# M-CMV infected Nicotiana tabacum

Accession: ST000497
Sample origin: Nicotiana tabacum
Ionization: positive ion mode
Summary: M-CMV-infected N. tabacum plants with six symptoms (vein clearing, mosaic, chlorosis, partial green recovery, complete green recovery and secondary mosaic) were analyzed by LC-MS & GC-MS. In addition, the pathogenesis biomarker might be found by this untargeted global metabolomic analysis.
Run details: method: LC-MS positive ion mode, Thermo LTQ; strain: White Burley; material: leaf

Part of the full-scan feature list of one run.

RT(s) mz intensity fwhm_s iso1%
76 193.1 1.8e4 4 -
76 522.3 1.6e4 3 -
77 513.5 1.8e4 2 -
77 316.1 1.8e4 3 22
77 160.3 3.8e4 2 -
77 92.0 1.7e4 17 -
77 224.0 1.7e4 7 -
77 344.3 1.6e4 2 -
78 159.1 6.7e4 19 -
78 246.0 3.9e4 10 -
78 227.1 2.7e4 2 -
78 245.2 2.5e4 3 -
78 296.8 1.9e4 4 -
78 297.4 1.3e4 4 -
78 240.2 1.2e4 4 -
78 158.2 1.2e4 16 -
78 263.2 2.1e4 3 -
78 482.4 1.9e4 2 -
78 360.2 1.3e4 3 -
79 256.2 6.9e4 3 20
79 340.8 6.6e4 2 -
79 206.1 4.3e4 3 -
79 267.1 3.5e4 3 -
79 235.1 2.5e4 6 -
79 252.1 1.8e4 2 -
79 338.9 6.9e4 2 -
79 289.2 6.1e4 3 -
79 107.0 3.8e4 2 -
79 233.3 3.1e4 2 -
79 415.7 1.7e4 2 -
79 303.4 1.4e4 4 -
79 322.2 5.9e4 2 -
79 439.0 5.6e4 1 28
79 291.0 5.5e4 2 -
79 266.7 4.9e4 2 -
79 244.1 2.2e4 4 -
79 243.4 1.7e4 3 -
79 213.2 1.3e4 7 -
80 292.0 5.0e4 2 24
80 281.0 2.9e4 2 26
80 321.2 2.8e4 2 -
80 288.1 2.2e4 4 -
80 295.6 2.2e4 3 -
80 413.3 1.7e4 1 -
80 320.3 1.4e4 3 -
80 418.6 1.4e4 3 -
80 152.1 3.8e4 4 -
80 274.1 3.0e4 3 -
80 251.2 1.9e4 2 -
80 309.0 1.8e4 4 -
80 275.2 1.8e4 2 -
80 292.9 1.7e4 3 -
80 175.1 1.6e4 3 -
80 390.1 1.6e4 4 -
80 403.9 1.5e4 2 -
80 219.2 1.5e4 2 -
80 229.2 1.4e4 9 -
80 209.1 1.4e4 4 -
80 214.1 1.3e4 7 -
81 346.2 1.5e4 2 -
81 95.5 5.4e4 5 -
81 315.1 4.2e4 2 -
81 249.2 4.0e4 3 27
81 317.0 1.4e4 2 -
81 477.3 1.3e4 2 -
82 210.9 4.3e4 2 -
82 416.2 3.3e4 4 45
82 275.1 3.2e4 2 -
82 322.3 3.1e4 1 -
82 208.2 2.9e4 2 -
82 121.0 2.5e4 2 -
82 220.9 2.0e4 4 -
82 464.0 2.0e4 3 42
82 331.2 1.9e4 2 -
82 319.0 5.4e4 2 -
82 416.0 2.4e4 2 -
82 270.2 2.3e4 3 -
82 362.2 2.1e4 3 -
83 269.2 2.2e4 2 -
83 427.9 2.2e4 2 -
83 606.4 1.8e4 2 -
83 357.1 1.8e4 2 -
83 610.7 1.5e4 2 -
83 345.1 1.3e4 5 -
83 609.6 1.3e4 3 -
83 488.1 1.2e4 2 -
83 598.5 1.2e4 2 -
83 261.3 3.7e4 4 -
83 785.4 1.7e4 2 -
83 510.9 1.5e4 3 27
83 722.8 1.3e4 2 -
83 786.9 1.3e4 2 75
83 558.1 1.3e4 3 -
83 953.2 1.3e4 3 -
83 267.2 3.8e4 2 -
83 542.2 3.0e4 2 24
83 177.1 3.0e4 2 -
83 142.1 2.0e4 2 -
83 375.0 1.8e4 3 -
83 375.9 1.6e4 3 -
83 305.2 1.5e4 9 -
83 113.1 1.5e4 2 -
84 599.6 4.8e4 2 31
84 248.1 2.7e4 2 -
84 174.1 1.9e4 6 -
84 324.9 4.7e4 3 28
84 193.0 3.0e4 2 -
85 440.9 4.4e4 3 23
85 330.2 3.8e4 2 -
85 360.9 2.5e4 2 -
85 192.1 2.6e4 7 -
85 267.9 1.9e4 3 -
85 395.2 1.5e4 3 -
85 264.0 1.4e4 3 -
85 410.1 1.3e4 2 -
85 141.0 2.8e4 2 -
85 343.0 2.3e4 2 -
85 281.2 2.0e4 5 -
85 324.1 1.9e4 5 -
85 684.2 1.4e4 3 -
85 600.5 1.3e4 5 -
85 353.2 1.2e4 2 -
85 242.1 1.2e4 3 -
85 408.0 1.2e4 2 -
86 195.3 3.0e4 6 -
86 194.2 2.6e4 3 -
86 241.2 2.4e4 10 -
86 85.0 2.4e4 9 -
86 175.0 1.7e4 3 -
86 235.9 5.3e4 5 -
86 221.2 2.3e4 2 -
87 226.1 3.6e4 3 -
87 391.2 3.5e4 7 -
87 217.1 3.2e4 5 -
87 260.2 2.1e4 3 -
87 296.8 2.0e4 3 -
87 225.3 1.4e4 3 -
87 322.3 4.4e4 2 -
87 286.2 4.0e4 2 -
87 291.2 3.3e4 2 30
87 392.1 2.7e4 2 -
87 303.4 1.6e4 3 -
87 253.0 1.6e4 3 -
87 172.1 1.2e4 7 -
87 449.3 1.2e4 2 44
88 105.9 4.6e4 11 -
88 204.2 4.4e4 6 -
88 176.1 6.8e4 2 -
88 307.2 4.2e4 1 25
88 319.0 3.0e4 3 25
88 293.3 1.5e4 3 -
89 215.1 2.9e4 3 -
89 318.1 1.3e4 2 -
89 254.2 1.3e4 2 -
89 491.9 1.3e4 2 -
89 409.9 5.7e4 1 21
89 154.0 3.2e4 2 -
89 86.1 2.1e4 2 -
89 435.2 1.8e4 2 -
89 117.0 1.5e4 17 -
89 232.1 1.3e4 4 -
89 277.1 1.3e4 3 -
90 284.2 2.8e4 2 -
90 235.9 2.6e4 3 -
90 475.5 1.8e4 2 -
90 314.1 1.8e4 2 -
90 237.0 1.6e4 2 -
90 289.2 1.5e4 3 -
90 304.1 6.4e4 8 -
90 105.2 2.4e4 10 -
90 200.0 2.2e4 2 -
90 324.2 1.7e4 1 -
90 246.0 1.7e4 2 -
90 178.0 1.5e4 3 -
91 296.5 2.6e4 3 -
91 346.0 2.5e4 2 -
91 422.1 1.5e4 2 42
91 412.3 1.3e4 4 -
91 297.5 1.2e4 4 -
92 157.1 5.5e4 2 -
92 89.1 3.7e4 2 -
92 218.0 3.7e4 2 -
92 590.1 2.9e4 2 -
92 288.2 2.7e4 3 -
92 525.2 2.1e4 3 -
92 580.7 1.6e4 2 -
92 367.1 1.5e4 3 -
92 584.3 1.4e4 3 -
92 368.2 1.4e4 2 -
92 207.3 4.9e4 3 -
92 480.2 3.3e4 3 -
92 294.0 2.3e4 3 -
92 775.9 1.9e4 1 -
92 479.5 1.8e4 2 -
92 219.1 1.6e4 6 -
92 275.2 1.5e4 3 -
92 347.2 1.4e4 3 -
92 847.0 1.4e4 1 -
92 387.2 1.3e4 3 -
92 192.1 1.9e4 9 -
93 410.0 5.3e4 4 -
93 154.0 4.4e4 2 -
93 86.1 2.6e4 3 -
93 82.3 2.1e4 6 -
93 409.3 1.9e4 2 -
93 405.2 1.5e4 2 36
93 292.2 1.2e4 4 -
93 216.1 1.8e4 4 -
93 215.1 1.7e4 3 -
93 462.4 1.5e4 3 33
94 552.3 5.1e4 2 28
94 680.1 3.8e4 3 28
94 224.1 2.0e4 9 -
94 314.3 1.7e4 3 -
94 324.2 1.7e4 7 -
94 300.2 1.6e4 5 -
94 304.1 6.6e4 9 27
94 235.9 3.7e4 2 -
94 101.0 3.2e4 9 -
94 241.1 1.6e4 5 -
94 144.1 1.5e4 9 -
94 325.0 1.5e4 8 -
94 302.2 1.4e4 2 -
94 250.4 1.3e4 3 -
95 446.1 2.5e4 2 41
95 251.1 1.4e4 4 -
95 252.1 1.4e4 4 -
95 247.1 1.3e4 9 -
95 127.1 2.0e4 9 -
95 277.3 1.7e4 2 -
95 319.2 1.8e4 2 34
96 152.1 3.4e4 8 -
96 257.1 2.7e4 3 -
96 146.1 2.0e4 21 -
96 261.1 1.3e4 2 -
97 122.1 6.7e4 2 -
97 189.1 4.4e4 2 -
97 440.9 2.3e4 9 -
97 183.1 2.0e4 9 -
97 123.1 1.9e4 9 -
97 436.4 1.7e4 2 -
97 239.2 1.7e4 3 -
97 237.1 1.3e4 5 -
97 256.3 1.4e4 6 -
98 233.1 1.6e4 3 -
98 240.2 2.9e4 2 -
98 226.2 2.8e4 2 -
98 203.1 2.6e4 14 -
98 295.3 2.5e4 4 -
98 361.3 2.2e4 3 -
98 209.2 1.6e4 3 -
99 322.3 2.6e4 2 -
99 366.1 2.0e4 2 26
99 323.2 1.4e4 9 -
99 190.1 1.4e4 10 -
99 230.2 1.3e4 3 -
99 250.1 1.3e4 6 -
99 87.1 1.3e4 3 -
99 271.2 1.3e4 3 -
99 249.1 2.2e4 2 -
99 262.3 2.1e4 2 -
100 221.2 3.2e4 3 -
100 462.2 2.7e4 2 28
100 191.1 1.9e4 3 -
100 124.0 4.2e4 10 -
100 371.2 2.6e4 2 -
100 221.1 2.4e4 4 -
100 220.1 2.3e4 2 -
100 375.4 2.1e4 2 24
100 188.1 1.9e4 9 -
100 267.2 1.6e4 2 -
100 245.3 1.5e4 8 -
100 270.1 3.5e4 2 -
100 85.1 3.0e4 9 -
100 296.0 2.0e4 9 -
100 94.1 2.0e4 9 -
101 156.1 1.4e4 2 -
101 328.2 3.3e4 3 -
101 162.1 2.6e4 6 -
101 286.3 1.8e4 4 -
101 263.3 1.3e4 2 -
102 119.0 2.5e4 21 -
102 284.2 1.4e4 2 -
102 213.0 5.2e4 3 -
102 119.9 4.2e4 3 -
102 372.2 1.6e4 2 -
103 238.0 6.0e4 3 -
103 160.4 5.9e4 4 -
103 148.0 2.5e4 22 -
103 356.1 2.2e4 2 34
103 457.0 1.6e4 3 45
103 326.2 1.5e4 2 -
103 322.3 5.2e4 2 17
103 317.2 1.4e4 6 -
104 366.1 6.5e4 4 26
104 494.6 6.0e4 2 -
104 741.3 4.6e4 2 -
104 358.3 2.1e4 2 -
104 538.3 2.0e4 2 -
104 230.2 1.5e4 3 -
104 177.1 1.2e4 4 -
105 400.3 1.7e4 2 -
105 383.3 2.2e4 1 24
105 282.1 3.9e4 3 30
105 392.2 3.2e4 2 -
105 281.1 2.0e4 3 -
105 443.3 1.9e4 2 39
105 393.3 1.5e4 2 -
105 259.3 1.3e4 3 -
105 406.4 1.2e4 1 -
106 91.0 6.7e4 12 -
106 243.2 2.8e4 2 -
106 200.1 2.2e4 11 -
106 485.5 1.2e4 2 -
106 275.2 2.3e4 2 -
106 206.1 2.1e4 10 -
106 262.1 1.9e4 2 -
106 352.1 1.5e4 3 -
107 298.1 2.5e4 2 -
107 165.0 2.2e4 11 -
107 321.2 1.6e4 2 -
107 235.9 2.5e4 10 -
107 318.1 4.2e4 2 -
107 238.0 1.9e4 4 -
107 239.0 1.4e4 7 -
108 128.1 3.1e4 2 -
108 202.0 2.6e4 21 -
108 395.2 1.7e4 4 -
108 184.1 4.7e4 3 -
108 403.6 3.4e4 3 -
108 114.1 3.0e4 3 -
108 404.3 1.6e4 5 26
108 406.3 1.3e4 3 -
109 242.1 7.0e4 2 -
109 461.0 6.1e4 2 26
109 190.1 2.9e4 2 -
109 307.2 2.9e4 2 -
109 319.1 2.4e4 2 -
109 492.1 1.8e4 2 -
109 80.2 1.4e4 3 -
109 295.9 2.8e4 10 -
109 208.1 1.4e4 10 -
110 286.3 2.2e4 1 -
110 324.1 1.3e4 4 -
110 335.3 2.1e4 2 -
110 374.2 4.3e4 2 22
110 201.0 3.3e4 3 -
111 452.3 1.9e4 2 29
111 464.2 1.7e4 2 -
111 361.5 1.5e4 3 30
112 282.2 3.4e4 2 -
112 364.0 3.9e4 3 -
112 219.1 2.2e4 2 -
113 298.1 4.6e4 2 16
113 324.4 1.2e4 4 -
113 303.4 3.2e4 2 -
113 284.1 1.4e4 2 -
113 382.3 1.3e4 2 -
113 308.2 1.3e4 2 -
113 302.3 4.5e4 2 -
113 246.0 2.3e4 6 -
113 258.1 1.5e4 4 -
113 370.2 1.5e4 2 -
114 452.1 4.4e4 2 29
114 245.1 3.0e4 3 -
114 305.1 2.4e4 5 -
114 400.3 2.2e4 2 31
114 450.0 2.2e4 3 -
114 257.1 2.1e4 2 -
114 82.3 1.7e4 6 -
114 322.3 1.7e4 2 -
114 743.3 1.6e4 3 -
114 448.9 1.4e4 3 -
114 572.4 1.4e4 2 -
114 243.9 5.4e4 3 -
114 247.1 4.1e4 2 -
114 485.6 2.8e4 3 -
114 256.2 1.7e4 2 -
114 365.5 1.5e4 3 -
114 337.2 1.4e4 3 -
114 306.3 1.3e4 2 -
114 317.2 1.2e4 3 -
115 338.0 6.7e4 2 -
115 251.2 3.9e4 2 -
115 462.2 2.8e4 3 -
115 343.1 2.2e4 3 -
115 336.1 2.0e4 2 -
115 335.6 1.8e4 2 -
115 252.2 1.3e4 4 -
115 444.0 6.0e4 4 35
115 627.6 5.0e4 2 49
115 249.0 3.5e4 2 -
115 311.1 1.5e4 2 -
115 549.1 1.3e4 2 -
115 301.5 1.3e4 5 -
115 660.7 1.2e4 2 -
115 713.8 6.6e4 3 20
115 239.0 4.8e4 2 29
115 352.9 2.9e4 2 -
115 333.1 2.9e4 3 -
